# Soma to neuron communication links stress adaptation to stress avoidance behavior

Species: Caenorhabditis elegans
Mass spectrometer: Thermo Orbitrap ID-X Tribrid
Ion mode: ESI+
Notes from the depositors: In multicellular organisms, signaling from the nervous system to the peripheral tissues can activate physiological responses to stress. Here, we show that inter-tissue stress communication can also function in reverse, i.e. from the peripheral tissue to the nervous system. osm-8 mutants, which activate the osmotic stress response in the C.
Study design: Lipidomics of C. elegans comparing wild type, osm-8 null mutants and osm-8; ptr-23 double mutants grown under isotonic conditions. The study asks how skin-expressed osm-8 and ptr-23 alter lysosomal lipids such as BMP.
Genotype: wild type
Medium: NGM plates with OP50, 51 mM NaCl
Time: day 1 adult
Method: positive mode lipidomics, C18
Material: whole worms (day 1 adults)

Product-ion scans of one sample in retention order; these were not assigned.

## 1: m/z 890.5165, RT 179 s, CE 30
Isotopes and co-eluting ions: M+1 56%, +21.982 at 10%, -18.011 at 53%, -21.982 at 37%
- major (>25%): 184.0731
- minor (<25%): 890.5204 / 844.4762 / 185.0759 / 124.9995

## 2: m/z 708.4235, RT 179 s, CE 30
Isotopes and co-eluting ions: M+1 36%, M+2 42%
- major (>25%): 184.0731
- minor (<25%): 86.0963

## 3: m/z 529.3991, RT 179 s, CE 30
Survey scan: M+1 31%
- major (>25%): 184.0730
- minor (<25%): 185.0765 / 104.1065

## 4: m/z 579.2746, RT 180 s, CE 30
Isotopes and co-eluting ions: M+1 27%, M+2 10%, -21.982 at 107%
- major (>25%): 579.2744
- minor (<25%): 561.2625 / 420.2903 / 406.1668 / 184.0735 / 150.9226

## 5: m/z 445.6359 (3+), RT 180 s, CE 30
- major (>25%): 585.3778 / 576.8864 / 445.6383 / 335.2299 / 334.7296 / 307.6158 / 284.6823 / 264.6636 / 203.3543 / 147.0327

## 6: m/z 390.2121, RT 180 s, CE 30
- major (>25%): 333.8665 / 202.1062 / 188.1711 / 185.9917 / 169.0872 / 149.0239 / 115.0756 / 97.0653 / 88.1121

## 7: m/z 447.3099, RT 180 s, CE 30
- major (>25%): 334.9329 / 135.5110 / 114.0530 / 88.1121 / 81.7623 / 65.5303

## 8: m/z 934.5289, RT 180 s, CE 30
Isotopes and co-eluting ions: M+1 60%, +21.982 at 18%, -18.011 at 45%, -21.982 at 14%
- major (>25%): 184.0732
- minor (<25%): 847.1599 / 644.2036 / 185.0770 / 184.0524 / 124.9998

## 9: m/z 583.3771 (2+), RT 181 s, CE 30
- major (>25%): 583.3771 / 476.3179 / 216.1228
- minor (<25%): 869.5551 / 868.5491 / 585.3706 / 533.3329 / 485.2856 / 476.8190 / 433.2850 / 432.7833 / 426.2707 / 391.7444 / 375.7666 / 334.7282 / 325.7221 / 298.2016 / 284.6837 / 284.1847 / 202.1071 / 184.1695 / 123.1167

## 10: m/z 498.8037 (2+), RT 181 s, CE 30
- major (>25%): 498.8040 / 391.7427 / 216.1228 / 123.1164
- minor (<25%): 700.4169 / 699.4086 / 485.2885 / 392.2443 / 367.2543 / 298.2003 / 291.1947 / 285.1832 / 284.6838 / 284.1860 / 217.1255 / 202.1078 / 185.0771 / 184.1334 / 184.0735 / 176.0914 / 159.0649 / 104.1070

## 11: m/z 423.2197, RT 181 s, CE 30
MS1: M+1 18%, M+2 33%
- major (>25%): 295.2957 / 244.9847 / 201.7631 / 95.0851

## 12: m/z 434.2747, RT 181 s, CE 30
- major (>25%): 411.3528 / 184.0733 / 151.8325 / 109.1007 / 99.0439 / 97.0648 / 88.1121

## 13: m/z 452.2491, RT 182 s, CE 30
- major (>25%): 231.2626 / 184.0730 / 133.0866 / 123.1172 / 103.0672 / 89.0591 / 50.0064

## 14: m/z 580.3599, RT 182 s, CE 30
- major (>25%): 184.0732
- minor (<25%): 568.7607 / 562.2667 / 507.4070 / 374.8654 / 199.0686 / 184.0524 / 100.9361 / 84.0791 / 64.9803

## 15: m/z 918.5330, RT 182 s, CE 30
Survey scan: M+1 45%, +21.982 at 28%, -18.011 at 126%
- major (>25%): 184.0731
- minor (<25%): 918.5441 / 546.0676 / 509.9318 / 360.2107 / 185.0786

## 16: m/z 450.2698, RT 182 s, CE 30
- major (>25%): 223.6449 / 115.0748 / 97.0649 / 88.1116 / 80.5118 / 76.3455 / 66.4122

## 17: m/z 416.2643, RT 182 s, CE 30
- major (>25%): 268.7807 / 137.8912 / 123.0806 / 120.0894 / 119.0856 / 88.1120 / 59.0604

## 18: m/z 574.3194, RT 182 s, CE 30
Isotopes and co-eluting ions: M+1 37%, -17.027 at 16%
- major (>25%): 119.0853
- minor (<25%): 271.1362 / 171.0478 / 133.0646 / 129.0549 / 120.0889 / 111.0437

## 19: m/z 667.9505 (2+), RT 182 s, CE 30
- major (>25%): 667.9511 / 517.3566 / 184.1694
- minor (<25%): 1151.7341 / 869.5562 / 868.5507 / 768.4639 / 618.4085 / 617.9082 / 517.8561 / 476.8180 / 476.3160 / 385.2693 / 375.7670 / 334.7274 / 325.7242 / 302.1958 / 285.1822 / 202.1065 / 185.1725 / 184.0734 / 166.1594

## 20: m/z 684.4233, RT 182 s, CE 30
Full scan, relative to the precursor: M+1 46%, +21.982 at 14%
- major (>25%): 184.0731
- minor (<25%): 684.4205 / 86.0966

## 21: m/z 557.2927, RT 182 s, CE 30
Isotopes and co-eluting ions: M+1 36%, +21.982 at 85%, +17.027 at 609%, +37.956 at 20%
- major (>25%): 119.0853
- minor (<25%): 133.0647

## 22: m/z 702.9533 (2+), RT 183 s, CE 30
- major (>25%): 702.9535 / 312.7143 / 216.1230 / 202.1070 / 184.0730
- minor (<25%): 1108.7104 / 1107.7130 / 824.5257 / 636.9322 / 581.3816 / 574.3691 / 541.3448 / 495.3414 / 485.2852 / 454.3011 / 423.3201 / 341.2437 / 313.2162 / 298.2007 / 285.1807 / 284.1851 / 166.1584

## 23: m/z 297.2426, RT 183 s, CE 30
- major (>25%): 297.2387 / 279.2320 / 217.9314 / 212.1736 / 149.1335

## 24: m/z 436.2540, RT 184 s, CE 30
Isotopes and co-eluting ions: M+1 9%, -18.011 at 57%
- major (>25%): 171.8549 / 123.1170 / 111.1373 / 101.0599 / 57.9141

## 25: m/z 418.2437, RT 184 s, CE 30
- major (>25%): 408.6923 / 162.0006 / 99.0439 / 88.1121 / 74.0959

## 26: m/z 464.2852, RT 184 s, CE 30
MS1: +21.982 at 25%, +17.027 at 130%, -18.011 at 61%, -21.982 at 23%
- major (>25%): 222.0997 / 197.8740 / 138.0812 / 104.9971 / 50.9991

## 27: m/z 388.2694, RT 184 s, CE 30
- major (>25%): 184.0729 / 112.9842 / 88.1122
- minor (<25%): 138.9909 / 113.9431 / 55.0028

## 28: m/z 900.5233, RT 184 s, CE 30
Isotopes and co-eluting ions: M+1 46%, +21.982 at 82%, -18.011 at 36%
- major (>25%): 184.0732
- minor (<25%): 900.5325

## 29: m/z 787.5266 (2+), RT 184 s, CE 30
- major (>25%): 787.5286 / 184.0734
- minor (<25%): 1152.7247 / 1151.7377 / 1107.7048 / 737.9908 / 637.4331 / 636.9403 / 618.4062 / 617.9058 / 517.3571 / 476.8228 / 476.3206 / 423.3223 / 385.2697 / 375.7657 / 341.2447 / 285.1808 / 202.1068 / 185.0773 / 184.1701 / 166.1587

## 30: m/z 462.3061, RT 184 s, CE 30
- major (>25%): 305.8220 / 184.0733 / 102.1272 / 99.0435 / 88.1121

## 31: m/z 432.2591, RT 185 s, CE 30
- major (>25%): 119.0857 / 88.1119 / 59.0604
- minor (<25%): 120.1569

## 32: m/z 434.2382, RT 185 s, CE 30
- major (>25%): 184.0735 / 164.8870 / 123.0797 / 88.1120

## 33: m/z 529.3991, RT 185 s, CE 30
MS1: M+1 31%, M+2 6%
- major (>25%): 184.0731
- minor (<25%): 86.0961

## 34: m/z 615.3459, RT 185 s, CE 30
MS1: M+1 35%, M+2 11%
- major (>25%): 177.1130 / 133.0862 / 119.0850 / 89.0598 / 88.1117

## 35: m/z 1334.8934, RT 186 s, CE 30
- major (>25%): 1334.8949 / 184.1693
- minor (<25%): 1234.8043 / 1034.6913 / 1033.7013 / 951.6270 / 750.5300 / 668.4506 / 650.4456 / 568.3652 / 467.3477 / 462.5356 / 385.2700 / 367.2600 / 302.1941 / 285.1808 / 202.1077 / 166.1592

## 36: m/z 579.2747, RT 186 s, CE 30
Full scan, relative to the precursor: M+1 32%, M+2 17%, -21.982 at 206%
- major (>25%): 579.2744
- minor (<25%): 555.5671 / 341.8098 / 310.0454 / 184.0737 / 78.9589

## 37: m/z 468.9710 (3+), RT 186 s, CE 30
- major (>25%): 1397.2662 / 554.3583 / 541.3524 / 468.9704 / 398.2685 / 392.2479 / 313.2169 / 312.7148 / 284.6827 / 216.1232 / 202.1082
- minor (<25%): 550.1370 / 391.7417 / 291.1916 / 257.0701 / 233.3430 / 212.1633

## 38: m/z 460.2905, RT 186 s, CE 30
- major (>25%): 135.0807 / 119.0854
- minor (<25%): 203.0420 / 166.7963

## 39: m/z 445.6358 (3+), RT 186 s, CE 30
- major (>25%): 655.0106 / 628.4113 / 585.3781 / 528.3174 / 445.6367 / 335.2306 / 334.7280 / 285.1837 / 284.6837 / 202.1076 / 192.0451 / 184.1691
- minor (<25%): 493.7691 / 415.6459 / 234.1756 / 193.1388 / 166.0769

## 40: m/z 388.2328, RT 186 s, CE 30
- major (>25%): 184.0742 / 137.0963 / 127.0603 / 88.1121 / 54.9076

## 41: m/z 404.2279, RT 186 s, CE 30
- major (>25%): 333.2671 / 111.0804 / 97.0647 / 88.1118

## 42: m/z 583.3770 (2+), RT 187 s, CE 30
- major (>25%): 583.3768 / 216.1228
- minor (<25%): 869.5535 / 868.5533 / 533.8361 / 533.3322 / 485.2849 / 476.8167 / 476.3166 / 433.2843 / 432.7824 / 391.7445 / 385.2701 / 375.7665 / 334.7276 / 325.7221 / 298.2006 / 285.1811 / 284.6822 / 202.1072 / 184.1692 / 123.1166

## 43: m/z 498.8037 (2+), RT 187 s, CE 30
- major (>25%): 699.4061 / 498.8039 / 392.2456 / 391.7435 / 284.6831 / 216.1229 / 123.1167
- minor (<25%): 700.4089 / 486.2933 / 485.2841 / 298.2010 / 291.1939 / 285.1832 / 284.1845 / 242.1399 / 217.1268 / 202.1072 / 186.0783 / 185.0772 / 184.0737 / 159.0654 / 104.1068

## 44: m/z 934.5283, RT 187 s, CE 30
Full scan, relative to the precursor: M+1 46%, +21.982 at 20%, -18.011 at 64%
- major (>25%): 184.0732
- minor (<25%): 185.0771 / 184.0522 / 124.9996

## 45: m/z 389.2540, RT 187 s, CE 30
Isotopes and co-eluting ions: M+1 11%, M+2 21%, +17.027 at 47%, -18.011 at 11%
- major (>25%): 356.2243 / 250.1555 / 245.1500 / 216.1228 / 202.1076 / 184.1347 / 143.0943 / 123.1168

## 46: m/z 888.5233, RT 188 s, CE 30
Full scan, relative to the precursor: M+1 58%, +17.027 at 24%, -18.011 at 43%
- major (>25%): 184.0731
- minor (<25%): 185.0753

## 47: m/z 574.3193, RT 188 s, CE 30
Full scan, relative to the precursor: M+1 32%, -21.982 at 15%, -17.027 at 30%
- major (>25%): 119.0853
- minor (<25%): 318.8593 / 261.3687 / 190.4918 / 123.0810

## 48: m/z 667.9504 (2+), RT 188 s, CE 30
- major (>25%): 667.9503 / 517.3560 / 184.1692
- minor (<25%): 1152.7366 / 1151.7321 / 869.5494 / 868.5435 / 618.4066 / 617.9077 / 609.3115 / 585.3715 / 517.8582 / 476.8126 / 476.3141 / 385.2690 / 375.7659 / 334.7277 / 325.7215 / 302.1969 / 285.1805 / 202.1066 / 184.0730

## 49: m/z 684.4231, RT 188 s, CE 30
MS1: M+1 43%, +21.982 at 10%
- major (>25%): 184.0732
- minor (<25%): 684.4217 / 185.0783 / 86.0965

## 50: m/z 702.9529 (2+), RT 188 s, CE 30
- major (>25%): 702.9532 / 636.9319 / 312.7145 / 298.2014 / 216.1226 / 202.1073 / 184.0730
- minor (<25%): 1108.7157 / 1107.7113 / 982.5891 / 824.5251 / 782.4815 / 637.4343 / 595.8904 / 581.3789 / 541.3490 / 495.3449 / 454.3056 / 423.3243 / 341.2432 / 285.1811 / 166.1584

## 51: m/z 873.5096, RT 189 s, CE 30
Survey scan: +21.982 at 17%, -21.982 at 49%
- major (>25%): 184.0732
- minor (<25%): 185.0767 / 124.9997

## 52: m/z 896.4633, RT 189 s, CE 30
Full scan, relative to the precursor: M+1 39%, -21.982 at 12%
- major (>25%): 713.4369 / 225.1119 / 184.0731
- minor (<25%): 395.2065 / 227.9592 / 185.0769 / 155.1071 / 153.0902 / 100.9977

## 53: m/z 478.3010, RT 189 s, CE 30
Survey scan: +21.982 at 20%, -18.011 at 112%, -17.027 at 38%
- major (>25%): 446.7373 / 337.2763 / 199.8429 / 59.0603

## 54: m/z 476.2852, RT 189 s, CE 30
- major (>25%): 316.7312 / 308.1078 / 130.8391 / 113.0608 / 88.1119

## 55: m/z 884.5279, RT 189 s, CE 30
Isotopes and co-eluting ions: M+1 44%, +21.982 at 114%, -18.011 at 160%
- major (>25%): 184.0731
- minor (<25%): 884.5369 / 125.0006

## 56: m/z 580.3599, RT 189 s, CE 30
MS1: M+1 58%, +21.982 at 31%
- major (>25%): 184.0731
- minor (<25%): 171.2027 / 97.0642 / 88.1119

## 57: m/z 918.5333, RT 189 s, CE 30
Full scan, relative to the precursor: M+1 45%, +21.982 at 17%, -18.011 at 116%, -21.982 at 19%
- major (>25%): 184.0731
- minor (<25%): 185.0764 / 124.9998 / 104.1068

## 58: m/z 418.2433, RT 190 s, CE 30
- major (>25%): 246.9277 / 211.7657 / 113.0595 / 88.1119

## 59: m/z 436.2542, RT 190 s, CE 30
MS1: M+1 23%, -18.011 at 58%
- major (>25%): 370.0282 / 123.0807 / 102.9718 / 97.9637

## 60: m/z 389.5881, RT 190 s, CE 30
- major (>25%): 285.1849 / 202.1076 / 198.1405 / 191.0265 / 184.1331 / 167.1082 / 143.0944 / 123.1172 / 113.0602 / 97.0639 / 88.1122 / 69.9533 / 59.0604

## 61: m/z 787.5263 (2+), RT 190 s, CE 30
- major (>25%): 787.5268 / 184.0734
- minor (<25%): 1152.7271 / 1151.7371 / 1107.7068 / 751.5294 / 750.5325 / 636.9354 / 618.4091 / 617.9020 / 517.8589 / 517.3594 / 485.2829 / 476.3187 / 467.8155 / 423.3236 / 385.2678 / 375.7626 / 341.2440 / 202.1075 / 184.1694 / 166.1597

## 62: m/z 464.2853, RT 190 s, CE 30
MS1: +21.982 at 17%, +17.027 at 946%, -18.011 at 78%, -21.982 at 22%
- major (>25%): 429.8431 / 249.9628 / 225.8437 / 213.1642 / 184.0730

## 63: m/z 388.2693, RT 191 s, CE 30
- major (>25%): 184.0736 / 157.7009 / 108.2813 / 88.1119
